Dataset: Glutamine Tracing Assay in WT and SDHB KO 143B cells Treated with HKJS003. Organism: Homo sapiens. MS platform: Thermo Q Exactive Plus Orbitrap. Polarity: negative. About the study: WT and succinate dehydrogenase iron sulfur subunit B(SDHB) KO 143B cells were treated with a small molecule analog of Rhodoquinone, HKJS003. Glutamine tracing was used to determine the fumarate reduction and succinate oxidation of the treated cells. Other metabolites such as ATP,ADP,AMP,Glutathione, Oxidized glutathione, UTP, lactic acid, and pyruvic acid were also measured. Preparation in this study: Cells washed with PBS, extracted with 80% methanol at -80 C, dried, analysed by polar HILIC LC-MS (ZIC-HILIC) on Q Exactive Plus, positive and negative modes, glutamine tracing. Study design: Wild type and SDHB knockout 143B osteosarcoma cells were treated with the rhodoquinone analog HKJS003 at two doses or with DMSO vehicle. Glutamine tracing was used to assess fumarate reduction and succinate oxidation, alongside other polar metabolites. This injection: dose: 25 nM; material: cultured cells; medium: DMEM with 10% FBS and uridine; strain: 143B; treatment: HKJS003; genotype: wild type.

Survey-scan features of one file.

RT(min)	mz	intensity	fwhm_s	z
6.78	110.975	8.8e4	27	-
6.78	244.120	6.6e4	11	-
6.78	180.989	6.6e4	10	-
6.78	245.079	6.6e4	7	-
6.78	514.225	6.4e4	17	-
6.78	396.146	5.5e4	24	-
6.80	391.155	3.2e5	15	-
6.80	180.057	1.4e5	9	-
6.80	248.054	1.3e5	20	-
6.80	208.934	9.4e4	16	-
6.80	151.039	8.9e4	14	-
6.80	155.071	7.9e4	10	-
6.80	238.025	7.8e4	13	-
6.80	336.899	7.6e4	17	-
6.80	300.026	7.4e4	17	-
6.80	356.028	6.7e4	11	-
6.80	432.010	5.6e4	13	-
6.80	587.184	8.0e4	11	-
6.80	528.241	5.7e4	16	-
6.82	212.023	2.8e5	13	-
6.82	237.089	2.6e5	42	-
6.82	226.073	2.0e5	6	-
6.82	187.108	1.8e5	10	-
6.82	150.055	1.7e5	16	-
6.82	230.068	1.5e5	11	-
6.82	253.085	1.3e5	11	-
6.82	227.069	1.1e5	3	-
6.82	220.084	9.9e4	5	-
6.82	238.085	9.4e4	11	-
6.82	234.100	8.9e4	11	-
6.82	239.069	8.7e4	6	-
6.82	249.090	8.4e4	31	-
6.82	169.086	8.2e4	79	-
6.82	118.068	7.8e4	9	-
6.82	296.127	7.7e4	11	-
6.82	103.998	7.0e4	16	-
6.82	270.111	6.2e4	30	-
6.82	248.116	5.7e4	4	-
6.83	406.108	9.7e4	16	-
6.83	564.185	7.7e4	11	1
6.83	361.141	6.4e4	10	1
6.83	602.154	5.9e4	13	1
6.85	117.065	2.9e5	13	-
6.85	586.180	2.7e5	11	-
6.85	163.039	2.3e5	17	-
6.85	119.049	1.4e5	11	-
6.85	181.063	1.3e5	11	-
6.85	140.071	9.0e4	20	-
6.85	145.086	8.8e4	6	-
6.85	207.012	7.5e4	10	-
6.85	406.903	6.8e4	20	1
6.85	392.159	6.0e4	16	-
6.85	399.097	3.6e5	12	1
6.87	170.996	2.5e5	21	-
6.87	283.069	9.3e4	16	-
6.87	130.094	9.1e4	6	-
6.87	594.212	8.3e4	16	1
6.87	110.975	8.3e4	10	-
6.89	168.077	2.1e5	17	-
6.89	218.022	1.4e5	23	-
6.89	421.079	1.2e5	17	-
6.89	144.110	1.1e5	137	-
6.89	137.986	1.1e5	36	-
6.89	427.087	8.4e4	20	-
6.89	608.162	8.2e4	16	1
6.89	173.118	8.1e4	40	-
6.92	150.030	3.6e5	89	-
6.92	152.046	3.6e5	91	-
6.92	135.055	3.6e5	89	-
6.92	166.061	3.2e5	84	-
6.92	151.060	3.1e5	14	-
6.92	191.057	3.0e5	84	-
6.92	203.093	2.7e5	92	-
6.92	178.062	2.6e5	76	-
6.92	113.035	2.4e5	124	-
6.92	213.078	2.0e5	81	-
6.92	176.046	1.9e5	76	-
6.92	212.057	1.9e5	30	-
6.92	162.030	1.8e5	92	-
6.92	97.003	1.8e5	7	-
6.92	180.077	1.7e5	23	-
6.92	232.084	1.6e5	12	-
6.92	149.035	1.4e5	20	-
6.92	215.093	1.4e5	39	-
6.92	227.105	1.4e5	20	-
6.92	100.998	1.3e5	7	-
6.92	146.046	1.3e5	17	-
6.92	155.045	1.3e5	127	-
6.92	119.035	1.2e5	20	-
6.92	190.062	1.2e5	26	-
6.92	76.987	1.1e5	6	-
6.92	257.116	1.1e5	20	-
6.92	207.088	1.1e5	45	-
6.92	124.014	1.0e5	7	-
6.92	106.043	1.0e5	13	-
6.92	197.058	9.8e4	19	-
6.92	180.041	9.6e4	7	-
6.92	72.992	9.3e4	27	-
6.92	152.082	9.1e4	9	-
6.92	123.067	8.4e4	20	-
